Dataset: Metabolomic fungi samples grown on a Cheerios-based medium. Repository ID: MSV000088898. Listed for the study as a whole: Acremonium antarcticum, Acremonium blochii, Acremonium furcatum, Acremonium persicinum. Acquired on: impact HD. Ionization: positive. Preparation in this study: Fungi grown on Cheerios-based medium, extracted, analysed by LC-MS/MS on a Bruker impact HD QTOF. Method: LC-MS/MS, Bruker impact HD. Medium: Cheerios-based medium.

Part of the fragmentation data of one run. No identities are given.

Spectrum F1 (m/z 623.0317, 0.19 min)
623.0319:100 540.0070:92 477.9904:38 558.0150:25 393.9684:17 415.9711:16 455.9873:16 475.9930:16 413.9736:12 269.9381:7 541.0193:7 391.9807:7 331.9500:6 289.9469:6 395.9662:6 290.9254:6 351.9638:6 274.9324:6

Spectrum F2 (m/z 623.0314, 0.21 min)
623.0316:100 540.0047:81 477.9861:34 558.0159:25 393.9686:22 331.9517:19 415.9702:15 455.9853:13 541.0153:13 289.9390:11 475.9954:10 413.9789:9 247.9296:7 457.9830:7 542.0151:7 478.9855:7 352.9392:6 292.9276:6

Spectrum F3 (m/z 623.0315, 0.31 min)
623.0342:100 540.0079:76 477.9879:31 558.0139:22 455.9828:17 475.9890:13 331.9547:13 541.0141:12 393.9724:10 351.9628:8 373.9667:7 413.9704:7 353.9500:6 415.9742:6 290.9191:5 226.9761:5 602.0222:5 329.9594:4

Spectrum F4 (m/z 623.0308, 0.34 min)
623.0305:100 540.0045:75 477.9872:31 558.0131:27 475.9895:21 393.9679:16 455.9892:13 415.9693:13 413.9765:12 541.0082:12 457.9832:8 125.9898:8 331.9509:7 291.9388:6 309.9530:5 414.9626:4 353.9546:4 248.9748:4

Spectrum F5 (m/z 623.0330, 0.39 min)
540.0079:100 623.0338:84 558.0163:31 477.9891:28 455.9870:16 475.9968:15 351.9655:12 415.9712:11 413.9742:9 269.9360:9 289.9431:9 393.9794:9 541.0057:9 287.9487:8 247.9316:7 478.9751:7 457.9799:6 209.0806:5

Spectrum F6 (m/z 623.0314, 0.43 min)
623.0333:100 540.0053:90 477.9921:30 558.0147:29 455.9844:21 475.9933:20 393.9664:18 541.0067:15 331.9546:13 395.9611:9 351.9627:8 478.9817:7 415.9709:7 125.9906:7 373.9617:6 248.9798:6 290.9319:6 413.9763:6

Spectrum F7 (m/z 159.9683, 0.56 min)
113.0285:100 112.0214:52 158.0269:40 115.0239:9 114.0204:6 85.0095:6 93.0684:6 116.9733:5

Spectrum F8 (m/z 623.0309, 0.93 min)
623.0314:100 540.0062:94 558.0146:31 393.9716:29 477.9871:22 455.9917:17 475.9925:16 415.9741:13 541.0085:12 413.9757:12 495.9934:9 457.9793:8 290.9256:7 519.9969:7 329.9573:6 351.9539:6 291.9399:6 292.9261:6

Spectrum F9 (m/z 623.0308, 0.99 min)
623.0316:100 540.0082:95 477.9942:35 558.0167:33 393.9761:28 475.9920:25 455.9785:21 413.9806:15 415.9732:13 541.0176:11 331.9573:11 395.9670:9 602.0212:8 353.9482:8 290.9253:8 291.9408:8 311.9438:6 269.9408:6

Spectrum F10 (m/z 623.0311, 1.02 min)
623.0331:100 540.0075:91 477.9874:33 558.0101:22 455.9875:16 393.9689:15 475.9961:14 289.9449:12 541.0134:11 413.9763:9 415.9715:9 351.9637:9 331.9540:8 373.9656:8 559.0268:7 247.9266:5 267.9382:5 457.9847:4

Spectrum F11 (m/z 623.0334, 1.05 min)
623.0313:100 540.0049:69 477.9879:31 558.0190:28 475.9942:16 455.9884:16 393.9704:15 415.9727:8 353.9521:7 269.9375:7 457.9819:7 413.9795:6 351.9588:6 331.9531:6 478.9948:5 540.9988:5 289.9400:4 559.0162:4

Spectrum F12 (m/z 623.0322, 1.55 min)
540.0069:100 623.0310:97 558.0185:32 477.9883:30 455.9887:26 475.9944:21 415.9701:19 393.9728:14 331.9546:14 413.9763:13 541.0051:11 351.9614:7 353.9627:7 289.9372:6 247.9336:6 478.9670:5 125.9894:5 291.9449:5

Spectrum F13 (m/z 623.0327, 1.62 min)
623.0292:100 540.0073:75 477.9904:48 558.0145:29 475.9939:19 393.9713:15 455.9880:14 415.9720:11 478.9902:10 413.9791:10 331.9568:10 351.9666:8 269.9352:6 204.9728:6 289.9494:6 333.9487:5 457.9856:5 290.9305:4

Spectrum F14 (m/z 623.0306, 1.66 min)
623.0306:100 540.0037:81 477.9888:33 558.0143:28 455.9836:23 475.9934:19 413.9759:16 393.9727:16 541.0074:11 331.9484:8 269.9360:7 287.9444:7 415.9691:6 329.9635:6 289.9356:6 494.0104:6 353.9547:5 290.0000:5

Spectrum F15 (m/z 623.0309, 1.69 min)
623.0322:100 540.0054:79 475.9924:24 558.0143:20 477.9872:20 455.9893:17 393.9738:16 413.9821:16 351.9505:10 541.0048:9 457.9821:8 289.9424:6 329.9652:5 559.0162:5 415.9664:5 125.9905:5 395.9709:5 269.9404:5

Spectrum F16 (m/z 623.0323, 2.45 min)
540.0073:100 623.0331:99 558.0169:33 477.9900:32 393.9700:25 541.0048:20 413.9722:19 455.9893:16 475.9957:16 331.9534:10 415.9699:10 457.9866:8 373.9607:8 351.9638:8 290.9267:7 329.9622:6 395.9598:6 269.9364:6

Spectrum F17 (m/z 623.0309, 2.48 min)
623.0306:100 540.0050:77 477.9872:30 558.0160:30 393.9711:16 455.9837:15 415.9702:14 413.9769:12 475.9938:10 309.9501:9 457.9831:7 331.9507:7 333.9547:6 351.9612:6 541.0225:6 559.0232:5 416.9610:5 287.9497:5

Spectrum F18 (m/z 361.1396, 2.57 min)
152.0701:100 210.0758:89 134.0582:64 222.0731:24 208.0575:14 361.1405:13 153.0719:13 211.0798:10 136.0741:9 135.0622:9 124.0751:8 192.0660:8 167.0691:7 299.0499:4 271.0528:4

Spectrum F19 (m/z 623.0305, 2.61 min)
623.0314:100 540.0051:84 477.9843:40 558.0148:35 475.9922:26 455.9865:22 331.9509:15 393.9762:13 541.0115:11 478.9919:11 353.9535:10 413.9711:9 415.9748:8 411.9780:7 269.9338:7 290.0076:7 337.1583:6 395.9665:5

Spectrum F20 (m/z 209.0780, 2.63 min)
165.0532:100 119.0483:37 91.0543:25 150.0312:20 193.0484:19 137.0582:18 147.0427:15 151.0378:9 121.0592:6 156.9731:5 137.0254:5 125.0573:5 122.0377:5 131.0855:4 135.1075:4 113.0241:4 138.9626:4 175.0396:4

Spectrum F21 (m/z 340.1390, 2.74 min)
294.1338:100 210.0760:62 193.0498:32 167.0702:16 295.1359:15 222.0756:10 340.1404:9 211.0773:7 194.0524:5 195.0619:5 85.0647:4 167.0329:3 168.0704:2 296.1419:2

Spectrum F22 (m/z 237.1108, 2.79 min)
184.0991:100 183.0916:69 154.0643:30 168.0803:19 208.1116:15 189.0547:9 193.0871:8 192.0782:6 167.0742:5 142.0650:4 169.0764:4 141.0699:3 179.0860:3 115.0542:3 185.1017:2 123.0803:2 209.1146:2

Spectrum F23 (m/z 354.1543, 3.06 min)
308.1498:100 224.0920:55 207.0644:35 181.0844:20 309.1519:16 354.1567:9 225.0959:9 181.0502:9 236.0942:8 293.1295:8 209.0769:6 208.0716:6 84.0801:5 224.0563:4 85.0652:4 290.1371:4 193.0460:4 165.0531:4

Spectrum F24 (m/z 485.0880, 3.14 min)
449.0668:100 451.0654:61 437.0682:41 193.0491:29 450.0705:27 439.0620:26 349.1177:13 452.0689:13 438.0660:12 340.1175:11 337.1177:10 248.0913:8 167.0691:7 434.0458:6 322.1061:6 440.0661:6 194.0512:5 441.0658:4

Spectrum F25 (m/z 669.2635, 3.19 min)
346.1254:100 347.1316:23 345.1513:11 209.0788:11 337.1686:9 381.1859:9 306.1332:9 269.1364:8 283.1111:7 341.1555:7 309.1847:6 339.1355:6 369.1573:6 351.1402:6 324.1493:6 443.0992:6 353.1591:5 223.0934:5

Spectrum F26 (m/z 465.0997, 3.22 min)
419.0982:100 195.0654:85 436.2578:81 419.2318:45 181.0508:34 447.0927:31 179.0313:29 304.0617:28 344.0588:24 194.0563:24 345.0584:23 193.0493:22 330.0483:21 303.0535:21 209.0453:20 152.0904:20 153.0533:20 437.2641:19

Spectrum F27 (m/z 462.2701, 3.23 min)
436.2581:100 419.0996:87 279.1301:76 419.2314:54 195.0650:35 123.0412:33 277.1795:33 120.0782:29 280.1333:29 193.0469:28 209.0831:25 135.0443:25 302.2080:24 254.1035:23 195.1121:23 233.0754:22 283.1188:22 433.2503:22

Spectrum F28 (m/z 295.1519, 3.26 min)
207.0641:100 191.0695:71 163.0751:29 189.0545:28 208.0670:16 179.0711:12 192.0726:11 249.0770:10 145.0678:9 231.0647:8 293.1381:7 135.0782:6 217.0531:6 133.0654:6 237.1089:6 191.0372:5 181.0494:5 181.0841:5

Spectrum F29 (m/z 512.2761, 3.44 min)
435.2288:100 495.2490:76 512.2755:74 436.2322:34 496.2538:23 437.2312:7 452.2564:7 497.2534:5 140.0696:5 206.1181:4 192.1365:4 268.1319:4 267.1201:3 477.2308:3 158.0788:3 209.0826:3 195.0592:2 251.1245:2

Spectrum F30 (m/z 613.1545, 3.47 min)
211.0604:100 209.0442:49 193.0499:42 401.0881:38 195.0658:31 165.0538:17 212.0648:12 553.0718:10 403.0994:8 210.0478:7 343.0819:7 259.0597:6 535.0649:6 167.0717:5 197.0775:5 311.1459:5 325.0747:5 341.1572:5

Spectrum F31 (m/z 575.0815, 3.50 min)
259.0603:100 343.0814:46 233.0437:34 327.0818:18 231.0284:15 245.0440:15 328.0577:14 260.0608:12 328.0919:11 261.0384:11 505.1160:8 123.0412:8 243.0318:7 234.0518:7 244.0421:7 317.0985:6 313.1683:6 195.0646:6

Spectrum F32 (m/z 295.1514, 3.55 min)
177.0537:100 191.0327:52 235.0600:44 231.1011:37 203.1068:36 207.0647:32 233.0799:23 135.0426:22 189.0540:21 213.0911:20 175.0749:18 259.0967:18 219.0655:18 205.0490:17 178.0581:15 149.0593:14 189.0902:13 241.0856:12

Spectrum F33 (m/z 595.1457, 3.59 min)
209.0436:100 259.0601:44 211.0601:37 195.0633:34 387.1093:21 193.0489:18 233.0442:15 210.0478:12 261.0399:8 401.0872:8 260.0627:8 165.0538:7 194.0517:6 215.0336:5 519.1357:5 255.0270:5 231.0268:5 243.0281:5

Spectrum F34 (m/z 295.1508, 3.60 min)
233.0797:100 215.0701:29 187.0739:22 191.0315:21 234.0826:18 205.0855:17 207.0651:15 177.0900:12 123.0795:8 177.0542:7 135.0423:7 189.0533:7 131.0850:7 179.0665:6 190.0614:6 174.0656:6 237.1095:6 161.0596:6

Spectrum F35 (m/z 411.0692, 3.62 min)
411.0690:100 216.0397:16 201.0169:15 185.0198:10 218.0169:5 217.0107:4 219.0265:4 195.0640:3 217.0467:3 209.0768:3 165.0547:2 237.1078:2 223.0912:2 321.0405:2 398.0596:2 387.1058:1 202.0220:1 351.1798:1

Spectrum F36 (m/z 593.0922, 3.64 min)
209.0435:100 195.0651:28 259.0573:22 211.0576:18 193.0494:18 387.1045:12 165.0536:11 233.0423:11 210.0465:9 354.2626:9 273.0417:9 309.0332:8 401.0898:8 372.2762:8 261.0388:6 260.0631:6 137.0576:5 385.0908:5

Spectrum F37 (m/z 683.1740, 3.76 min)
294.0492:100 488.1082:74 489.1151:68 683.1752:40 445.0897:37 217.0472:33 295.0550:30 490.1193:19 307.0589:11 446.0945:10 195.0639:6 218.0495:3 296.0609:3 523.0861:3 491.1211:2 197.0782:2 447.1039:2

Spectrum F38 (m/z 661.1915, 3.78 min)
273.0755:100 195.0642:99 449.1248:25 467.1342:22 274.0778:18 196.0675:13 417.0953:9 450.1276:8 431.1110:7 177.0538:7 180.0401:6 468.1339:6 275.0811:4 285.0752:3 418.0990:3 167.0678:3 209.0789:3 197.0724:3

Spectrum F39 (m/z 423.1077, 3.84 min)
423.1073:100 365.0653:36 366.0679:7 349.0696:5 363.0847:5 351.0506:4 307.0590:3 391.0821:3 364.0890:2 322.0810:2 350.0732:1 321.0755:1 367.0731:1 308.0659:1 335.0522:1 352.0560:1 334.0491:1

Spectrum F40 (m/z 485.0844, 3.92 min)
485.0846:100 273.0762:36 195.0653:34 470.0611:30 453.0573:24 209.0777:22 123.0419:17 209.0439:17 237.1104:17 179.0674:11 245.0812:11 211.0928:10 483.2928:9 139.0749:9 123.0782:9 135.0810:9 353.1900:8 253.1094:8

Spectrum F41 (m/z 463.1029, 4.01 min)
463.1026:100 210.0757:89 225.0654:75 448.0788:35 378.0741:24 447.0678:22 433.0581:18 431.0745:14 449.0842:10 405.0637:10 430.0685:10 417.0591:7 146.0230:6 402.0766:6 379.0778:6 434.0608:6 406.0649:6 420.0867:5

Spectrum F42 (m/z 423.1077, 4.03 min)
423.1082:100 365.0660:35 349.0712:12 363.0869:7 366.0697:7 364.0936:5 391.0817:5 322.0831:4 350.0739:2 351.0513:2 392.0840:1 373.0728:1 381.0978:1 367.0727:1 321.0758:1

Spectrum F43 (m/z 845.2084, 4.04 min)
423.1083:100 424.1124:29 411.1058:17 430.2136:11 412.1080:7 425.1144:5 445.0907:3 446.0937:3 209.0790:3 413.1125:3 431.2136:2 455.2036:2 455.2285:2 370.2559:2 389.1218:2 237.1111:2

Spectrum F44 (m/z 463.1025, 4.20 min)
463.1012:100 433.0580:26 431.0770:23 377.0681:19 448.0738:18 405.0573:16 385.0726:14 406.0595:13 420.0829:12 412.0542:12 384.0579:10 378.0705:10 402.0797:9 97.0634:9 447.0771:9 445.0955:8 404.0828:8 255.1254:8

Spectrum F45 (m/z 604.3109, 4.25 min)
210.0753:100 222.0751:86 259.0602:52 266.0648:46 252.0860:45 247.0609:37 193.0490:37 482.2921:28 231.0286:18 313.0337:16 250.0688:16 211.0785:14 236.0895:13 483.2917:12 278.0662:12 464.2809:10 296.0775:10 275.0538:10

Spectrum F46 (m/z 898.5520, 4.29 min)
511.3209:100 369.2485:40 426.2704:34 364.1624:23 512.3233:23 432.2271:19 751.4727:18 427.2721:17 412.2562:16 383.2064:16 280.1712:15 652.3976:14 482.3003:9 284.1946:9 181.0859:8 209.0425:8 370.2502:8 581.3529:8

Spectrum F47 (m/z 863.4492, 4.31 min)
364.1664:100 432.2299:40 280.1691:39 212.1058:39 365.1698:23 376.1660:13 281.1718:12 433.2364:9 434.2512:8 123.0410:5 226.1250:5 414.2264:4 213.1096:4 137.0577:4 377.1731:4 195.0648:4 237.1128:3 197.0753:3

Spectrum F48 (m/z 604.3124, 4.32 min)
210.0761:100 222.0759:52 259.0594:28 252.0863:26 266.0663:25 247.0602:21 193.0488:20 528.2991:19 482.2907:18 250.0711:15 278.0659:14 510.2844:12 211.0783:11 296.0749:10 546.3085:10 480.2744:9 484.3050:9 236.0921:9

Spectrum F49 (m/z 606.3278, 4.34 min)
210.0762:100 222.0756:75 266.0667:61 252.0880:44 484.3061:38 482.2922:30 193.0490:28 259.0599:26 250.0709:22 510.2864:20 278.0663:19 528.2955:18 466.2978:14 546.3103:14 247.0597:14 606.3307:13 296.0780:13 211.0787:12

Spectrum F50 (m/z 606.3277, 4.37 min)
222.0759:100 252.0868:98 210.0757:89 484.3055:62 266.0650:62 259.0598:50 278.0651:38 193.0493:35 247.0609:32 296.0768:32 250.0709:31 482.2908:26 510.2843:22 273.0766:21 466.2990:20 236.0915:19 606.3271:16 485.3105:14

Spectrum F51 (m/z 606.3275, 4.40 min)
210.0755:100 222.0755:90 252.0863:69 484.3052:51 266.0654:40 193.0491:32 482.2896:28 278.0652:27 250.0704:26 510.2847:20 296.0761:19 466.2944:19 485.3093:16 546.3073:16 528.2962:15 236.0911:14 606.3277:14 223.0784:11

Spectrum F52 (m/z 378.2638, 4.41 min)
376.2596:100 302.1859:29 292.2015:24 209.1283:15 293.1887:15 275.1751:10 218.1276:7 303.1897:6 208.1441:5 378.2647:5 219.1127:3 294.1882:3 125.0706:3 358.2489:3 126.0547:3 210.1288:3

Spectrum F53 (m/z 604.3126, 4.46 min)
210.0760:100 222.0762:84 252.0864:77 266.0665:43 482.2900:35 259.0609:33 250.0706:31 247.0613:31 275.0556:28 193.0497:27 303.0506:27 243.0290:26 215.0324:25 485.0500:25 296.0769:23 278.0664:21 498.2844:21 223.0788:20

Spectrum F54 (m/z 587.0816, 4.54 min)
523.0289:100 555.0553:53 524.0325:32 556.0577:16 499.0642:10 123.0411:9 484.0366:8 137.0552:7 525.0367:7 456.0471:5 195.1004:5 255.1187:5 511.0598:5 181.0835:5 471.0708:4 557.0676:4 485.0559:4 527.0596:4

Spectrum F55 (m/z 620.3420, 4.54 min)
540.0049:100 558.0135:58 210.0764:56 208.0591:42 310.0910:39 477.9928:39 482.2902:37 280.0797:36 510.2869:33 437.1893:31 250.0691:31 278.0716:30 475.9985:28 413.9745:23 193.0511:23 222.0741:20 209.0772:17 123.0809:17

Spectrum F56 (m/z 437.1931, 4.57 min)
437.1970:100 173.1038:15 123.0386:14 279.1205:13 221.1150:12 119.0862:12 341.2245:12 209.0789:11 179.0688:10 121.1012:10 251.1280:10 81.0683:9 161.1089:9 169.0901:9 435.2685:9 137.0569:8 131.0873:8 239.0923:8

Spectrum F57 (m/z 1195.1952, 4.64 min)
589.0987:100 590.0997:32 275.0488:24 529.0826:14 571.0839:13 287.0547:13 211.0937:13 470.0611:12 561.0948:11 259.0605:11 137.0566:11 511.0660:11 589.2745:11 167.1086:10 231.0282:10 258.0503:10 591.1049:10 373.1271:9

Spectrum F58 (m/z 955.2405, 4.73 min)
489.1150:100 490.1180:28 217.0466:22 295.0514:9 294.0441:6 267.1225:5 493.1112:5 195.0942:5 367.1717:4 123.0398:4 491.1184:4 253.1474:3 195.0668:3 253.1060:3 365.1534:3 429.2032:3 293.1424:3 487.1006:3

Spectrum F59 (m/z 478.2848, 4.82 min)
306.2801:100 478.2785:19 418.2587:17 307.2830:17 356.2557:16 150.0156:15 460.2677:14 475.3261:8 419.2553:7 193.0843:6 476.3300:5 123.0446:5 400.2450:5 337.2726:5 461.2743:4 303.2288:4 357.2594:4 97.0648:4

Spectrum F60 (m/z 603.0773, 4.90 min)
245.0441:100 273.0381:29 246.0477:13 274.0423:6 123.0412:4 197.0796:3 202.0250:3 329.1564:3 267.1210:2 193.0828:2 247.0485:2 291.0522:2 341.1579:2 137.0574:2
